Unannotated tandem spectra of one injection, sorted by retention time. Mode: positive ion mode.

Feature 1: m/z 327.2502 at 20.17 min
#m/z	Intensity %
178.9458	3
327.2505	100

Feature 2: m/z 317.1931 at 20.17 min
#m/z	Intensity %
57.0701	43
89.0598	47
95.0857	77
107.0858	46
109.1014	78
165.0481	63
170.9798	99
191.0677	41
221.0736	44
231.1361	56
247.1809	100
261.1311	63
263.1639	44
287.1991	45

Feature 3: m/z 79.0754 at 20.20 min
#m/z	Intensity %
61.0109	34
62.0187	8
62.9901	4
63.9979	100

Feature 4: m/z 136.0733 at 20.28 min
#m/z	Intensity %
136.0218	100
136.0620	25
136.0756	6
136.1123	10

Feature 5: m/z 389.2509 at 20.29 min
#m/z	Intensity %
57.0701	1
184.8892	1
301.1122	8
357.1485	2
389.2510	100

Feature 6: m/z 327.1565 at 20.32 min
#m/z	Intensity %
178.9460	6
327.1573	100

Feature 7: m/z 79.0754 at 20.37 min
#m/z	Intensity %
61.0108	35
62.0186	9
62.9901	4
63.9979	100

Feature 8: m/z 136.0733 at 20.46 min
#m/z	Intensity %
82.9349	17
114.0881	18
136.0756	100

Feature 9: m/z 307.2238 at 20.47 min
#m/z	Intensity %
62.9820	1
90.9768	20
95.0854	1
109.1013	1
152.0483	1
170.9794	4
194.9193	1
209.8136	1
219.1362	1
275.1253	1
289.1423	1
307.2245	100

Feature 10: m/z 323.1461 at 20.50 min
#m/z	Intensity %
62.9820	1
66.9491	1
67.9967	1
72.9400	1
83.0856	1
88.0962	1
91.1018	1
96.0116	1
97.1012	1
186.9126	3
208.8792	2
235.1304	3
323.1464	100

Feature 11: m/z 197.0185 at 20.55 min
#m/z	Intensity %
62.9819	10
119.0858	3
169.1015	3
179.1069	7
180.0626	5
197.0188	100

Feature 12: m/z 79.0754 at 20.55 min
#m/z	Intensity %
61.0108	34
62.0186	9
62.9901	4
63.9979	100

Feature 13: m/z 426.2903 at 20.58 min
#m/z	Intensity %
89.0597	1
90.9765	1
97.0608	1
208.0669	1
281.1366	1
282.1398	2
310.1346	1
358.1501	3
365.1939	2
366.1968	10
426.2910	100

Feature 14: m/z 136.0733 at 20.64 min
#m/z	Intensity %
55.0734	18
83.1034	21
136.0759	100

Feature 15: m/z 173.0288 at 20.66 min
#m/z	Intensity %
111.0442	2
116.9663	5
130.9820	9
144.9977	10
155.0704	2
156.9977	6
159.0133	100
173.0290	27

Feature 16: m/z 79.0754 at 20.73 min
#m/z	Intensity %
61.0109	34
62.0187	8
62.9901	3
63.9979	100

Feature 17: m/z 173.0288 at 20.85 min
#m/z	Intensity %
111.0443	3
116.9662	4
130.9820	10
144.9977	10
155.0705	2
156.9977	6
159.0133	100
173.0290	27

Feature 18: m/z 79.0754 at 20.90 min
#m/z	Intensity %
61.0109	34
62.0187	9
62.9901	3
63.9979	100

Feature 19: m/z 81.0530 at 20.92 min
#m/z	Intensity %
53.0389	1
54.0422	1
63.0067	5
64.0145	1
65.9937	15
79.0544	2
81.0530	100

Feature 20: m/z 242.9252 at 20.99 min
#m/z	Intensity %
60.9556	4
69.8974	4
69.9546	3
82.0793	3
95.0854	4
105.0338	15
106.9508	18
180.0634	100
184.8883	4
197.0894	20

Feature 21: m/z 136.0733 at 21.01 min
#m/z	Intensity %
73.9739	16
91.0544	19
99.8629	18
108.0812	19
136.0758	100

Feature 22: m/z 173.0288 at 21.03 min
#m/z	Intensity %
116.9664	5
130.9820	9
144.9977	10
155.0704	2
156.9979	5
159.0134	100
173.0291	30

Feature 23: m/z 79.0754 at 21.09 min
#m/z	Intensity %
61.0108	34
62.0187	9
62.9901	3
63.9979	100

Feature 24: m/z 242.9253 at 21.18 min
#m/z	Intensity %
100.1198	5
105.0338	17
106.9507	28
156.1337	5
162.1820	4
180.0634	100
184.8895	7
197.0891	29
215.1073	10

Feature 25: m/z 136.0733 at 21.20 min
#m/z	Intensity %
136.0217	100
136.0619	27
136.0759	8
136.1123	19

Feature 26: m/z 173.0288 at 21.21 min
#m/z	Intensity %
116.9664	5
130.9820	9
144.9977	10
155.0705	2
156.9977	5
159.0133	100
173.0290	27

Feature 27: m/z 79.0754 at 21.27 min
#m/z	Intensity %
61.0109	34
62.0187	8
62.9901	4
63.9979	100

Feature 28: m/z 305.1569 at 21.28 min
#m/z	Intensity %
90.9768	1
124.0231	1
173.0436	1
178.9458	1
201.0883	1
259.1303	1
305.1570	100

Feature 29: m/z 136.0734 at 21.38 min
#m/z	Intensity %
61.0929	21
75.9268	23
80.0497	26
82.0817	19
114.0852	22
118.0649	23
136.0760	100

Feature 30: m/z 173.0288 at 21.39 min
#m/z	Intensity %
111.0442	2
116.9663	5
130.9820	10
144.9976	11
155.0702	2
156.9977	5
159.0133	100
173.0291	27

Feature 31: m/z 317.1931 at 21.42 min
#m/z	Intensity %
62.9818	1
63.9942	1
110.0109	1
168.1395	1
171.0624	1
178.9462	1
261.1007	1
317.1924	100

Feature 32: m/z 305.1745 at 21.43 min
#m/z	Intensity %
90.9769	6
178.9460	11
259.1307	4
305.1728	100

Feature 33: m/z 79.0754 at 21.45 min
#m/z	Intensity %
61.0109	33
62.0187	8
62.9901	3
63.9979	100

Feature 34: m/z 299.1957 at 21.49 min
#m/z	Intensity %
62.9820	3
71.0859	2
84.0476	2
125.8429	1
134.8337	1
141.0399	2
160.0222	2
184.9017	2
207.8203	6
255.1331	6
266.0392	2
299.1962	100

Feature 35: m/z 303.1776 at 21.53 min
#m/z	Intensity %
69.0701	1
76.0184	1
76.0439	1
76.0472	1
95.0856	1
117.0882	1
135.1169	1
149.1325	1
204.9857	1
276.1998	1
303.1778	100

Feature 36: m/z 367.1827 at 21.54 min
#m/z	Intensity %
62.9663	2
62.9818	4
90.9767	10
142.9388	3
194.8383	2
209.0805	5
210.8939	5
299.1958	100
313.1560	2

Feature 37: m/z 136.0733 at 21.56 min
#m/z	Intensity %
59.0350	16
136.0758	100

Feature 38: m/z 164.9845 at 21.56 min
#m/z	Intensity %
62.9819	4
68.9824	4
86.9929	5
95.0856	4
101.0085	14
104.9638	10
105.0034	9
118.9798	4
119.0191	100
132.9587	3
133.0346	29
137.0296	26
147.0807	4
151.0454	9

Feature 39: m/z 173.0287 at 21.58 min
#m/z	Intensity %
111.0441	2
116.9663	6
130.9820	10
144.9976	10
155.0703	2
156.9976	7
159.0133	100
173.0290	28

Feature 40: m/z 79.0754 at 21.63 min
#m/z	Intensity %
61.0108	34
62.0187	9
62.9901	3
63.9979	100

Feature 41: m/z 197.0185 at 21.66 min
#m/z	Intensity %
62.9819	9
86.9477	3
179.1072	4
180.0629	9
197.0189	100

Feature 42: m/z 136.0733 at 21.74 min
#m/z	Intensity %
51.0538	18
53.9833	22
55.9421	20
94.9593	24
108.0811	36
136.0759	100

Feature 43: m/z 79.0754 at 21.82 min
#m/z	Intensity %
61.0109	33
62.0187	8
62.9901	3
63.9979	100

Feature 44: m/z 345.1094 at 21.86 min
#m/z	Intensity %
62.9820	15
64.9268	6
273.1675	100
313.1413	8
345.1116	9

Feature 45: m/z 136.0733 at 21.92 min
#m/z	Intensity %
55.8902	20
70.0124	21
108.0810	35
136.0757	100

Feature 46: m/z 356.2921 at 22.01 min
#m/z	Intensity %
83.0381	5
91.0575	5
128.0478	5
140.9125	5
142.9386	29
165.2110	5
192.8951	5
212.0196	6
271.1421	7
274.9393	5
312.0719	5
350.7845	5
351.1107	5
356.2870	100

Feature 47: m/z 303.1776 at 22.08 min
#m/z	Intensity %
62.9819	1
74.0168	1
81.0699	1
95.9920	1
107.0852	1
121.1013	1
135.1171	1
149.1327	1
210.8629	1
271.1520	1
303.1775	100

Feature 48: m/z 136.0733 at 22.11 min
#m/z	Intensity %
109.9176	24
136.0760	100

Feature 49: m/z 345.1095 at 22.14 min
#m/z	Intensity %
62.9818	7
73.0103	8
76.0857	8
105.8815	7
110.8916	10
136.9412	7
178.9462	9
273.1314	14
273.1673	100
287.1476	8
299.1848	8
312.1416	8
313.2188	8
345.1109	13

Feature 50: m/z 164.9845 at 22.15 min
#m/z	Intensity %
62.9820	4
68.9824	5
101.0086	13
104.9636	8
105.0035	9
109.0651	4
109.1014	3
118.9796	4
119.0191	100
123.0805	3
133.0348	32
137.0296	30
137.0965	3
151.0453	6

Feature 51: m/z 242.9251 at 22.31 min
#m/z	Intensity %
65.0097	6
105.0337	14
106.9507	32
169.1003	6
180.0633	100
197.0894	31
221.0445	6

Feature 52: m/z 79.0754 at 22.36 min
#m/z	Intensity %
61.0109	33
62.0187	8
62.9901	3
63.9979	100

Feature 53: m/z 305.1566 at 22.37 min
#m/z	Intensity %
90.9768	1
178.9456	2
201.0884	1
259.1302	1
305.1562	100

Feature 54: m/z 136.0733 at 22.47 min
#m/z	Intensity %
94.0192	22
136.0757	100

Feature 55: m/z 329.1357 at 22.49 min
#m/z	Intensity %
62.9819	2
65.9018	1
86.0432	1
89.8915	1
110.0647	1
129.0185	3
151.1247	1
194.9194	5
205.1232	1
209.0746	2
229.1047	2
297.0476	1
329.1367	100

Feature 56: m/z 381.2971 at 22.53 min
#m/z	Intensity %
67.0544	8
77.0621	5
81.0700	9
82.0706	5
86.0980	5
93.0701	6
95.0857	7
107.0857	7
121.1014	9
135.0759	4
178.9458	4
245.1134	4
377.9550	5
381.2977	100

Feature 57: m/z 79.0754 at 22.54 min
#m/z	Intensity %
61.0109	34
62.0187	8
62.9901	4
63.9979	100

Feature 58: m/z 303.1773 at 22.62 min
#m/z	Intensity %
71.0857	1
75.9977	1
95.0859	1
121.1015	1
134.0429	1
135.1171	2
144.0870	1
303.1781	100

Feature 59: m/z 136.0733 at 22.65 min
#m/z	Intensity %
60.0923	19
80.0495	21
87.0809	20
109.0106	23
109.9608	23
130.1722	21
136.0760	100

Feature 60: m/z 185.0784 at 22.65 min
#m/z	Intensity %
55.0343	12
55.9607	11
139.0424	27
143.0858	21
157.1016	41
185.0791	100

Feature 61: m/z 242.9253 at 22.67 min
#m/z	Intensity %
62.9819	6
93.9892	4
105.0338	17
106.9507	31
180.0633	100
197.0893	23
208.9364	10

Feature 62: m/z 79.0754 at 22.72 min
#m/z	Intensity %
61.0108	33
62.0187	9
62.9901	4
63.9979	100

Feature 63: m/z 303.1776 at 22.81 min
#m/z	Intensity %
51.0384	1
51.9965	1
85.0300	1
91.9733	1
92.8614	1
95.0855	1
109.1013	1
121.1012	1
135.1168	1
186.9426	1
303.1778	100

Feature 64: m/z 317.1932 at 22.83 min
#m/z	Intensity %
57.0372	1
70.0755	1
86.1074	1
92.0601	1
141.8833	1
317.1929	100

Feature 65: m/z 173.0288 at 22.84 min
#m/z	Intensity %
116.9663	5
130.9819	10
144.9977	11
156.9977	6
159.0134	100
173.0291	29

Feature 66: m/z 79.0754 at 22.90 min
#m/z	Intensity %
61.0108	33
62.0186	8
62.9901	4
63.9979	100

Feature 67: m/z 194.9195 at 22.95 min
#m/z	Intensity %
73.9892	4
121.0648	5
124.0057	4
135.0805	8
138.0668	6
153.1060	4
163.0392	16
163.0606	7
164.9094	10
181.0711	20
194.9198	100

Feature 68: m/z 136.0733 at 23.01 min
#m/z	Intensity %
53.0427	22
76.0783	25
84.0099	19
94.0414	26
120.9130	23
121.0886	21
136.0758	100

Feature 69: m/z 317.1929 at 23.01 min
#m/z	Intensity %
62.9818	1
215.8032	1
279.8229	1
317.1928	100

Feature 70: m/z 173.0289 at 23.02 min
#m/z	Intensity %
116.9663	5
130.9820	9
144.9977	10
156.9977	5
159.0133	100
173.0291	28

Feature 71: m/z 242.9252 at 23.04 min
#m/z	Intensity %
62.9819	8
105.0336	19
106.9508	44
140.8643	7
167.9382	6
180.0632	100
197.0900	32

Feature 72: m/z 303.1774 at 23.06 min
#m/z	Intensity %
54.0050	1
62.9820	1
85.9626	1
95.0858	1
111.0372	1
121.1012	1
135.1170	1
153.0644	1
160.0155	1
164.0211	1
285.1474	1
303.1776	100

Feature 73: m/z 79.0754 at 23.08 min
#m/z	Intensity %
61.0108	34
62.0187	8
62.9901	4
63.9979	100

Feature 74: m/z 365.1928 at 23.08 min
#m/z	Intensity %
58.9227	3
59.0182	4
126.0526	4
141.8544	3
167.0317	3
185.0423	14
187.9320	3
203.0528	18
245.1562	3
262.2136	5
297.1437	4
305.1357	4
321.9146	3
365.1932	100

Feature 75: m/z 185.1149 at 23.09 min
#m/z	Intensity %
55.0135	3
77.8935	3
123.0594	4
129.0185	7
129.0705	4
139.0424	4
143.0855	6
157.1014	10
185.1153	100

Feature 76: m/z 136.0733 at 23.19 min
#m/z	Intensity %
112.0161	18
136.0756	100

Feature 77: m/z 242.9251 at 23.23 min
#m/z	Intensity %
62.9819	10
82.0790	8
105.0337	25
106.9507	64
117.8822	9
134.1012	9
160.9839	10
180.0631	100
197.0898	19
215.1069	12

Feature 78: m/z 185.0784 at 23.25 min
#m/z	Intensity %
57.0286	12
75.0109	13
139.0421	15
143.0853	21
148.9157	11
157.1013	27
185.0790	100

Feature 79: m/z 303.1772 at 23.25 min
#m/z	Intensity %
54.9312	1
81.0698	1
121.1011	1
135.1168	1
149.1325	1
154.8778	1
172.8158	1
303.1776	100

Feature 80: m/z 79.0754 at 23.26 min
#m/z	Intensity %
61.0108	32
62.0187	8
62.9901	4
63.9979	100

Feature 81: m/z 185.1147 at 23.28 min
#m/z	Intensity %
76.8789	4
129.0184	6
138.8998	4
139.0421	8
143.0860	7
157.1016	14
185.1153	100

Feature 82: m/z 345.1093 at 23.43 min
#m/z	Intensity %
62.9820	9
90.9767	6
94.0390	6
121.9868	6
124.0215	6
210.1741	7
229.1062	6
265.2032	6
273.1313	9
273.1677	100

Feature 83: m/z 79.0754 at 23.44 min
#m/z	Intensity %
61.0109	35
62.0187	9
62.9901	3
63.9979	100

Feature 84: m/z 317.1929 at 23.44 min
#m/z	Intensity %
53.0525	1
57.9019	1
62.9820	1
75.0799	1
115.1372	1
134.0348	1
161.1330	1
167.1280	1
317.1927	100

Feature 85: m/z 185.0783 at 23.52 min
#m/z	Intensity %
52.0623	19
52.9281	18
72.9893	18
83.9732	19
129.0189	23
132.8899	22
139.0419	28
143.0853	30
150.1542	18
157.1014	58
162.1992	21
185.0784	100

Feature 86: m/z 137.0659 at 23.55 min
#m/z	Intensity %
67.0545	60
95.0858	100
125.0985	56

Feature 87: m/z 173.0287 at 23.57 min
#m/z	Intensity %
116.9663	5
130.9820	10
144.9978	9
156.9978	6
159.0134	100
173.0291	26

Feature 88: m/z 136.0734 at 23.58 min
#m/z	Intensity %
136.0217	100
136.0620	50
136.0754	12
136.1122	26

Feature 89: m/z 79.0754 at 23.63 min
#m/z	Intensity %
61.0109	34
62.0187	8
62.9901	3
63.9979	100

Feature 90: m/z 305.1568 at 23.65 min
#m/z	Intensity %
90.9768	1
178.9458	2
305.1563	100

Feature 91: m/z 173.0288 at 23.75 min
#m/z	Intensity %
116.9663	6
130.9820	10
144.9977	11
156.9978	5
159.0134	100
173.0291	26

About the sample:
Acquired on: Q Exactive HF
This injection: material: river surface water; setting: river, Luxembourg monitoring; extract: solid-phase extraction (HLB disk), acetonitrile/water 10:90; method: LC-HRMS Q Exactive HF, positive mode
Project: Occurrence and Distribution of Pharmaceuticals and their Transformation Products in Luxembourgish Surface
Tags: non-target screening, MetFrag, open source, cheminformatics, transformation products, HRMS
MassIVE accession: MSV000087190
